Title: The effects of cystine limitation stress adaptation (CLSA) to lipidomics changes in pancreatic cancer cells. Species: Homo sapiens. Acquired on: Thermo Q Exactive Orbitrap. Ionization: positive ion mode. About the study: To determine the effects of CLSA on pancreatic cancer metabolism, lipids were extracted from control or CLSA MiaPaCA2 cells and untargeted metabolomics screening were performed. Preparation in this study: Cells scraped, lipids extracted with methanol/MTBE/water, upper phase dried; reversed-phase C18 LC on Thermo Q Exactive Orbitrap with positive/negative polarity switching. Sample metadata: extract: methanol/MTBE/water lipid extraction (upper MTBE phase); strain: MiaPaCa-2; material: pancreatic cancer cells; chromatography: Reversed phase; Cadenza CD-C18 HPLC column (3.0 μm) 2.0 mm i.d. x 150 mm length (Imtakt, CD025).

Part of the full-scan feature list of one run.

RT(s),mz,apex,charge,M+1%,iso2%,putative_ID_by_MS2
108,243.183,1.6e7,2,29,-,
108,485.359,7.8e6,-,-,-,
112,226.951,9.4e7,-,-,-,
112,294.939,3.1e7,-,-,-,
112,312.153,3.1e7,-,-,-,
112,362.926,2.8e7,-,-,-,
112,158.964,2.7e7,-,-,-,
112,316.212,2.1e7,1,20,-,
112,202.180,2.0e7,1,11,-,
112,216.923,1.5e7,-,-,-,
112,217.105,1.0e7,-,-,-,
112,173.078,9.5e6,-,-,-,
112,204.123,8.0e6,1,8,-,
112,388.254,7.9e6,-,-,-,C16H34O9 [M+NH4]+
112,230.186,7.8e6,-,-,-,C11H24N3O2+
112,344.228,7.6e6,-,-,-,C14H30O8 [M+NH4]+
112,218.186,7.1e6,-,-,-,
112,432.280,6.5e6,-,-,-,
112,305.051,6.5e6,-,-,-,
112,300.200,6.0e6,-,-,-,
115,215.125,9.2e6,-,-,-,
115,166.086,9.1e6,1,11,-,C9H12NO2+
115,219.186,8.5e6,-,-,-,
115,316.181,6.5e6,1,28,-,
117,216.196,2.3e7,1,13,-,C12H26NO2+
117,273.167,1.8e7,-,-,-,
121,251.185,9.2e6,-,-,-,
124,239.128,1.7e7,-,-,-,C13H19O4+
124,432.238,1.0e7,1,24,8,
124,284.186,7.8e6,-,-,-,
124,163.075,6.6e6,-,-,-,
124,340.248,6.2e6,-,-,-,C19H34NO4+
127,257.128,5.6e7,1,14,-,C15H17N2O2+
127,404.207,2.3e7,1,24,-,C22H30NO6+
127,488.301,1.6e7,1,28,-,
131,477.380,7.5e7,1,29,5,
131,393.286,6.8e7,1,23,-,
131,463.364,3.2e7,1,27,-,
131,376.259,7.9e6,-,-,-,C21H34N3O3+
131,435.333,6.9e6,-,-,-,
141,404.219,6.6e6,1,21,-,
141,270.315,6.1e6,1,23,-,C18H40N+
144,316.248,7.8e6,1,19,-,C17H34NO4+
144,313.321,6.5e6,-,-,-,C19H41N2O+
147,354.285,2.2e7,1,19,-,C17H40NO6+
147,272.222,7.5e6,1,16,-,C15H30NO3+
149,244.227,1.2e7,1,19,-,C14H30NO2+
149,209.190,1.2e7,1,16,-,C14H25O+
149,191.179,9.3e6,1,22,-,C14H23+
149,332.279,8.9e6,1,18,-,C18H38NO4+
149,200.237,8.9e6,1,13,-,C13H30N+
149,299.175,8.6e6,1,22,-,
154,304.300,6.4e8,1,23,2,
156,360.180,1.8e7,1,20,-,C20H26NO5+
156,444.274,8.8e6,1,25,-,C26H38NO5+
158,343.154,6.9e6,1,17,-,
163,414.264,1.5e7,1,30,-,
163,313.143,1.4e7,1,20,-,
163,215.164,1.0e7,1,12,-,C12H23O3+
165,752.515,8.6e6,1,50,15,
168,708.489,1.2e7,1,45,10,
171,664.463,1.9e7,1,38,-,C34H66NO11+
171,368.292,8.2e6,-,-,-,
173,399.251,1.3e7,1,21,-,C18H40O7P+
173,267.172,1.1e7,1,17,-,
175,205.086,3.4e7,1,16,-,C12H13O3+
175,620.437,2.6e7,1,36,10,C32H62NO10+
175,301.141,1.9e7,1,18,-,C16H22NaO4+
175,191.070,5.9e6,-,-,-,
177,279.159,7.8e8,1,18,2,
177,380.279,2.2e8,1,23,3,
177,149.023,2.1e8,1,9,-,
177,338.232,7.9e7,1,20,3,
177,366.264,7.4e7,1,24,3,
177,352.248,5.5e7,1,25,4,
177,532.385,4.9e7,1,33,6,
177,576.411,4.1e7,1,32,8,
177,324.217,3.0e7,1,24,-,
177,574.338,2.5e7,1,43,10,
177,209.081,1.5e7,1,5,-,
177,317.115,1.2e7,1,20,6,
177,579.293,7.1e6,1,52,-,C32H44NaO8+
179,488.358,6.5e7,1,24,4,
181,444.332,4.8e7,1,28,4,
186,400.306,2.7e7,1,24,3,C22H42NO5+
189,356.279,8.3e6,1,22,-,C20H38NO4+
204,332.331,3.1e8,1,25,3,
210,502.293,9.4e6,1,30,7,
265,400.342,1.0e7,1,25,-,C23H46NO4+
267,654.332,5.2e7,1,38,9,
267,738.426,1.8e7,1,45,13,
267,696.379,7.5e6,1,36,7,
267,724.410,7.3e6,1,42,12,
274,426.358,7.3e6,1,26,-,C25H48NO4+
287,496.340,3.2e7,1,27,5,LPC 16:0; C24H50NO7P [M+H]+
287,434.339,6.2e6,1,24,-,
296,522.356,9.8e6,1,28,6,LPC 18:1; C26H52NO7P [M+H]+
349,482.361,1.3e7,1,26,5,C24H53NO6P+
368,304.300,1.4e7,-,-,-,
474,406.253,2.4e7,1,32,9,
